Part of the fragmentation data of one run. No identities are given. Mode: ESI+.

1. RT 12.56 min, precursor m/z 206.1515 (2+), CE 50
strong (>30%): 58.0652 206.1519
medium (5-30%): 60.0808 62.3813 63.3993 69.0302 84.0806 87.8835 94.7443 241.1563 243.0921 335.7341 365.8101

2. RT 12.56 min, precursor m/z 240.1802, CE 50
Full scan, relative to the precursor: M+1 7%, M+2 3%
strong (>30%): 65.0037 86.9112 90.1182 179.0863 195.2364 197.7877

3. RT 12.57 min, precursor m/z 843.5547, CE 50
strong (>30%): 110.0713 129.1028
medium (5-30%): 120.0809 287.7991

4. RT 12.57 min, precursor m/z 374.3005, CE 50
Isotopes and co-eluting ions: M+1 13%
strong (>30%): 100.8932 136.9031 204.0570 316.6697

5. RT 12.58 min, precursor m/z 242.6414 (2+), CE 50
strong (>30%): 58.0651 84.0807 88.0394 240.1710 306.2186
medium (5-30%): 67.0543 74.0236 74.9916 78.5033 89.0837 128.1062 134.0442 151.9817 170.0975 185.1285 195.1489 242.6425 314.0161 351.2402 369.2484 408.1185

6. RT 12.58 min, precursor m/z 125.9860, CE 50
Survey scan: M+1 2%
strong (>30%): 44.9133 51.0714 80.0497 84.9600 108.0445

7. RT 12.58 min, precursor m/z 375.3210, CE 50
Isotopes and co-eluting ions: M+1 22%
strong (>30%): 52.1857 81.6502 93.3228 161.7592

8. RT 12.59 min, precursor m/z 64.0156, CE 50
strong (>30%): 52.5405 52.7227

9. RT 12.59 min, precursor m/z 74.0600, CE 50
strong (>30%): 46.0650
medium (5-30%): 74.0603

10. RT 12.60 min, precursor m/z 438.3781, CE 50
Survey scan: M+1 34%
strong (>30%): 54.0214 83.5977 91.2085 116.9380

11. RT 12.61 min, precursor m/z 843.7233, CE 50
strong (>30%): 842.2805 942.9783 1346.2812 1459.4294

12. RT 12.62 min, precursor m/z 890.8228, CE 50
strong (>30%): 585.3358 654.3530 712.8857 768.4641 890.8331

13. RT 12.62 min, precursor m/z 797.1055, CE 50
strong (>30%): 435.7283 455.5038 455.6846 468.9016 481.2012 549.6066 563.1135 572.3976 708.0564 717.5894 730.2702

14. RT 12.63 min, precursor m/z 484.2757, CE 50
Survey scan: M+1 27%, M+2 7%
strong (>30%): 58.0649 174.9055 484.2778
medium (5-30%): 229.9067

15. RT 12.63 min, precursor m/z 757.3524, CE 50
strong (>30%): 84.0807 86.0963 110.0714 120.0812
medium (5-30%): 285.1431 593.9930

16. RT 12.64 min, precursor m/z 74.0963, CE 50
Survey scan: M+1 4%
strong (>30%): 74.0964
medium (5-30%): 46.0651

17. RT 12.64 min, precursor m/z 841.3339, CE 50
strong (>30%): 838.8421

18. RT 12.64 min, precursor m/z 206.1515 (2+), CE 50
strong (>30%): 58.0652 84.0806 206.1526
medium (5-30%): 51.3981 53.2973 70.0654 79.4903 80.1061 89.2802 109.8629 183.7093 190.3520 241.5996

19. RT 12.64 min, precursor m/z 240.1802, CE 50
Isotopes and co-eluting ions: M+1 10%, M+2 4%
strong (>30%): 55.0543 56.9452 56.9489 58.0318 64.9940 94.1067 94.8878 110.8646 115.9059 115.9305 137.8379 138.9104 151.9859 163.0053 179.0459 179.8448 179.9744 197.0152 199.1961 206.8887 218.0797 234.2485

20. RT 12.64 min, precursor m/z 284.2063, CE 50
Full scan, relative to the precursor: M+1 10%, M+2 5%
strong (>30%): 53.6494 70.0739 74.4144 77.8168 92.8400 93.5255 94.2312 213.0896

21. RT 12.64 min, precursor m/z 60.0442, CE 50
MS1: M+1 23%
strong (>30%): 43.0178 60.0443
weak (<5%): 42.0337

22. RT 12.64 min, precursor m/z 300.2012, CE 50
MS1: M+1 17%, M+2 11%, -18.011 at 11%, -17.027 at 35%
strong (>30%): 70.8240 74.9388 89.0598 141.5013 142.2513 150.3341 224.6862 247.6404

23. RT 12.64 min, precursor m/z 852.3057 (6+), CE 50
strong (>30%): 427.3609 538.6176 627.9781

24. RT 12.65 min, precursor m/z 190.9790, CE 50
strong (>30%): 45.2971 46.4828 54.8861 59.5083 87.0379

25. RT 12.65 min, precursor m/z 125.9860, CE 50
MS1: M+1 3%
strong (>30%): 84.9596 108.0446
medium (5-30%): 100.0217 114.0760

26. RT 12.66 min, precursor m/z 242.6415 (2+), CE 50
strong (>30%): 56.9561 58.0653 59.9853 62.9656 84.0807 88.0394 89.8917 116.7507 153.6105 253.7230 377.4214 445.4975 445.5774

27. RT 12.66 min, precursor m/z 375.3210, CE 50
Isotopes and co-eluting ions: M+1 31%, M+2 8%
strong (>30%): 68.7753 91.3576 136.0875 257.4359 326.3650

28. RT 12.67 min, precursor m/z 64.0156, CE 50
strong (>30%): 58.2827

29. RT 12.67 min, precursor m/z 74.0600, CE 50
strong (>30%): 46.0650
medium (5-30%): 74.0603

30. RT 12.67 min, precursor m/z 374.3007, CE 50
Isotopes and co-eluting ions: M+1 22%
strong (>30%): 55.3010 61.1717 70.5208 90.4633 107.7579 145.8118 180.4424 346.1282 364.8557

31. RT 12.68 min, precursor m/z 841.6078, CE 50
strong (>30%): 467.1886 654.3655

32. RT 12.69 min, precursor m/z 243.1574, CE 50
strong (>30%): 84.0813 95.7592 118.7065 171.2197

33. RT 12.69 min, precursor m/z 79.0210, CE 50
strong (>30%): 79.0210
medium (5-30%): 63.9979

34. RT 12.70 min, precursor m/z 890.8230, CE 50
strong (>30%): 412.2373 441.1286 866.5162

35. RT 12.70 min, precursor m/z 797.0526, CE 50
strong (>30%): 843.1888 1096.3718 2029.6652 3802.9602 3994.2095

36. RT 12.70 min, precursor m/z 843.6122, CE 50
strong (>30%): 628.4933 782.7217

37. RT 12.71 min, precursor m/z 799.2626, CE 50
strong (>30%): 400.5562 531.6077

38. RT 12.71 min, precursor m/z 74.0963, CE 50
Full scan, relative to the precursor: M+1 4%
strong (>30%): 74.0964
medium (5-30%): 46.0651

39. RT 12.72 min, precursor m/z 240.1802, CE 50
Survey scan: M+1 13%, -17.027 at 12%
strong (>30%): 109.6545 113.0995 131.5461

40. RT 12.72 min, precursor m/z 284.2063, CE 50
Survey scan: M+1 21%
strong (>30%): 63.4944 124.3334 131.0996 131.3557 234.7393 238.4526

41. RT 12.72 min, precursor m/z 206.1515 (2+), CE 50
strong (>30%): 84.0809 206.1512
medium (5-30%): 58.0652 76.1983 79.0749 81.5932 94.2224 94.2475 103.5196 150.8591 192.1419

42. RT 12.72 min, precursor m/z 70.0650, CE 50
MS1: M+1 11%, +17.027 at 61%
strong (>30%): 70.0650

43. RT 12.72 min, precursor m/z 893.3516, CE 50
strong (>30%): 423.0200 423.8856 457.3545 483.2481 502.1423 507.4109 515.7389 621.5557 654.3794 655.2263 670.4263 692.5037 695.0656 701.8317 725.4486 726.7559 801.7725 836.9901 844.4979

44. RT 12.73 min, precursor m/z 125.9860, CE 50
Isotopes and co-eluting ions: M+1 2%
strong (>30%): 108.0447
medium (5-30%): 54.8340 104.4375 111.4444

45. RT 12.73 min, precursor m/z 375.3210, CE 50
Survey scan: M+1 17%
strong (>30%): 52.7222 73.4512 86.9531 101.4211 178.0072

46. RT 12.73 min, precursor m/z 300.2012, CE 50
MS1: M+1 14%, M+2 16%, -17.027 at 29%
strong (>30%): 53.7895 54.8172 66.7106 89.0598 94.3537 144.6522 159.4163 197.1450 234.5877

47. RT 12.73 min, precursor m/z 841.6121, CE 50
strong (>30%): 411.8148

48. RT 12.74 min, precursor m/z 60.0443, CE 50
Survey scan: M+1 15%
strong (>30%): 43.0178 60.0443
weak (<5%): 42.0337

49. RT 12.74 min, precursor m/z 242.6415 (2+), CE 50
strong (>30%): 65.4372 84.0809 91.9422 366.6540 437.9872 473.9350

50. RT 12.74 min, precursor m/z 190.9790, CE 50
strong (>30%): 156.4943 180.3643

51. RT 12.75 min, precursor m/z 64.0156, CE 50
strong (>30%): 42.3152 51.9372 60.5566 61.0342 61.5912

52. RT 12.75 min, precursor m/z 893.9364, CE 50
strong (>30%): 418.5345 747.3267 777.0676

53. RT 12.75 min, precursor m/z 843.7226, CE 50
strong (>30%): 412.7139 453.4152 486.3662 493.8875 527.4041 557.3428 636.9037 673.3134 687.7607 750.2371 765.3959 785.7525 809.9478 821.6549 835.9521

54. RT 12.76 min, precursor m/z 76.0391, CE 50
strong (>30%): 49.6354 50.7711 52.8573 72.4744

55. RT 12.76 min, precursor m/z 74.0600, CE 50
strong (>30%): 46.0651
medium (5-30%): 74.0601

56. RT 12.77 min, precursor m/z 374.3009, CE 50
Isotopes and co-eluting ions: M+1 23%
strong (>30%): 119.1267 191.0040 239.7499 248.3108

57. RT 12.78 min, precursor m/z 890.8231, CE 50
strong (>30%): 441.1977 654.3585 767.4521 772.4192

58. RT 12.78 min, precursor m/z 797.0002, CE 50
strong (>30%): 595.1772 715.2058

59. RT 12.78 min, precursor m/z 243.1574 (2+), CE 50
strong (>30%): 56.8680 61.2815 62.4040 70.0650 72.5595 75.0454 78.3268 82.4232 84.0444 102.0550 129.2890 146.7892 166.4137 288.6945 391.8191 441.2191

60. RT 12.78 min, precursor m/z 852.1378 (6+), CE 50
strong (>30%): 661.6796 1623.2379 2089.9033 2173.5083

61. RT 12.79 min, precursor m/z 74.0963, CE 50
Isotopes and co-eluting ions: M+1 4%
strong (>30%): 74.0964
medium (5-30%): 46.0651

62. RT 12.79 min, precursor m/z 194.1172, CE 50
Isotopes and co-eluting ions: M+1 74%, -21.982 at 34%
strong (>30%): 58.0653 135.0440 194.1167
medium (5-30%): 107.0496

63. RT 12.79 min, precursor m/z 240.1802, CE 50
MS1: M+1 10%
strong (>30%): 67.9771 86.0523 91.9646 112.4379

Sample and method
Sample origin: Homo sapiens (uninfected)
Instrument: Thermo Orbitrap Exploris 240
Material: red blood cells
Treatment: vehicle (DMSO)
Health: uninfected
Time: 12 h
This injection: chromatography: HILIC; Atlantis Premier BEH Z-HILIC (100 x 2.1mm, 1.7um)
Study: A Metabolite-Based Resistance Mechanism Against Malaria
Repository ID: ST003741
